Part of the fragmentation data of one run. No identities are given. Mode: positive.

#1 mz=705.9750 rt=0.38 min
[582.0248,5]
[602.0312,7]
[644.0079,100]
[645.0118,13]
[705.9823,16]

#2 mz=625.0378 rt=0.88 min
[477.9890,4]
[540.0063,11]
[558.0168,4]
[622.0286,100]
[623.0322,18]

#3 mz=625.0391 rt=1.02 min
[477.9899,4]
[540.0063,11]
[558.0161,4]
[622.0287,100]
[623.0315,17]

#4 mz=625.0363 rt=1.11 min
[477.9895,4]
[540.0066,12]
[558.0164,4]
[622.0291,100]
[623.0325,17]

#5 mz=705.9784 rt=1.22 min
[602.0228,10]
[644.0084,100]
[645.0098,12]
[685.9911,6]
[705.9826,21]

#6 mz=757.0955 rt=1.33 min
[136.0730,19]
[140.0688,3]
[644.0102,100]
[645.0120,13]

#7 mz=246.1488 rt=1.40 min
[96.0813,7]
[133.0652,9]
[136.0733,100]
[142.0701,17]
[151.0750,42]
[152.0374,11]
[160.0801,22]
[170.0487,20]
[188.0603,13]
[206.0716,6]

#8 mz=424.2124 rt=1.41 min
[188.0601,5]
[198.0440,89]
[199.0462,7]
[216.0541,100]
[217.0575,8]
[234.0659,27]
[283.1353,9]
[301.1436,8]
[311.1277,33]
[329.1403,9]

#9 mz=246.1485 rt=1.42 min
[96.0803,11]
[114.0921,6]
[133.0643,11]
[136.0734,100]
[142.0692,18]
[151.0752,40]
[152.0397,12]
[160.0802,33]
[170.0472,17]
[188.0593,16]

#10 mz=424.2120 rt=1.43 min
[170.0502,8]
[198.0433,83]
[216.0547,100]
[217.0581,8]
[234.0645,29]
[265.1208,12]
[283.1331,11]
[301.1432,11]
[311.1276,39]
[329.1406,12]

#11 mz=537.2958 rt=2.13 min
[249.1577,10]
[265.1201,12]
[283.1316,21]
[301.1446,29]
[311.1284,100]
[312.1290,11]
[329.1383,48]
[330.1382,4]
[491.2929,18]
[492.2873,6]

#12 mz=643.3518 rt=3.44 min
[475.3305,4]
[476.3268,4]
[491.2922,12]
[549.2472,5]
[575.2348,5]
[582.0167,3]
[602.0223,15]
[643.3516,100]

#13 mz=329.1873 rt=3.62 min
[89.0605,100]
[90.0613,22]
[133.0861,24]
[144.0749,23]
[173.0778,21]
[177.1115,34]
[221.1368,19]

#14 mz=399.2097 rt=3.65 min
[115.9575,28]
[396.7012,35]
[397.1934,24]
[399.2077,100]

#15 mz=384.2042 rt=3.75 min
[89.0593,11]
[277.0941,7]
[381.1972,6]
[381.6945,14]
[384.2037,100]

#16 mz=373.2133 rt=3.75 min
[87.0443,33]
[89.0614,96]
[131.0689,43]
[133.0873,100]
[177.1119,72]
[217.1023,34]
[229.9204,43]
[247.9324,34]
[313.9398,32]
[355.9503,33]

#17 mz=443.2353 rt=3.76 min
[133.0845,7]
[277.0960,8]
[349.1872,6]
[393.2076,8]
[418.2128,7]
[440.2241,24]
[440.7272,15]
[443.2344,100]

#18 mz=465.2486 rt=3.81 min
[89.0570,6]
[261.1334,6]
[305.1526,4]
[437.2291,5]
[449.2297,5]
[462.2353,20]
[462.7429,7]
[463.3266,31]
[465.2492,100]

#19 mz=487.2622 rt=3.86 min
[393.2096,3]
[484.2542,12]
[484.7568,8]
[485.2601,7]
[487.2619,100]

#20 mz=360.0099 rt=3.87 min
[166.1601,21]
[228.1393,22]
[237.1421,72]
[246.1485,38]
[293.6858,100]
[294.1864,84]
[341.2254,38]
[350.2259,89]
[350.7287,42]
[351.2284,27]

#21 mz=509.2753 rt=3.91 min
[89.0591,3]
[393.2203,4]
[437.2299,4]
[493.2564,4]
[506.2692,11]
[507.2711,7]
[509.2754,100]

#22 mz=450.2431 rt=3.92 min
[133.0838,7]
[188.1022,4]
[304.1088,6]
[447.2308,5]
[447.7388,7]
[450.2421,100]

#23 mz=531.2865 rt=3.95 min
[185.0762,3]
[482.2664,4]
[528.2773,5]
[528.7843,5]
[529.2740,3]
[531.2878,100]

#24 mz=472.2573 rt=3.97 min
[89.0608,3]
[133.0867,4]
[469.2486,7]
[472.2570,100]

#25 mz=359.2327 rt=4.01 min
[209.1650,6]
[237.1451,14]
[323.2076,7]
[332.2184,16]
[332.7180,9]
[341.2223,25]
[341.7241,13]
[350.2269,69]
[350.7309,17]
[359.2329,100]

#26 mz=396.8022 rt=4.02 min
[96.0818,8]
[114.0913,100]
[115.0941,6]
[208.1807,7]
[209.1656,30]
[226.1903,21]
[227.1737,12]
[228.1600,26]
[322.2475,17]
[341.2442,8]

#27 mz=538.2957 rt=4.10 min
[144.0767,5]
[290.9636,5]
[393.0310,5]
[538.2971,100]

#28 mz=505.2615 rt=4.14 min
[80.9513,4]
[505.2617,100]

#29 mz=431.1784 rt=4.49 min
[124.9373,15]
[185.1150,5]
[287.0634,13]
[288.0670,1]
[431.1781,100]

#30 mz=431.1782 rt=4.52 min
[124.9374,14]
[142.9487,1]
[185.1145,4]
[186.1187,1]
[287.0644,14]
[288.0681,1]
[289.0618,1]
[343.1244,1]
[415.2282,1]
[431.1782,100]

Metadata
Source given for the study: Marine Sediment
Mass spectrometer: impact
Extract: 50% methanol
Method: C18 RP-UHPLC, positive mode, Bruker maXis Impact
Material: marine reef sediment
Project: SEED Sediment Samples Dec 2018
Repository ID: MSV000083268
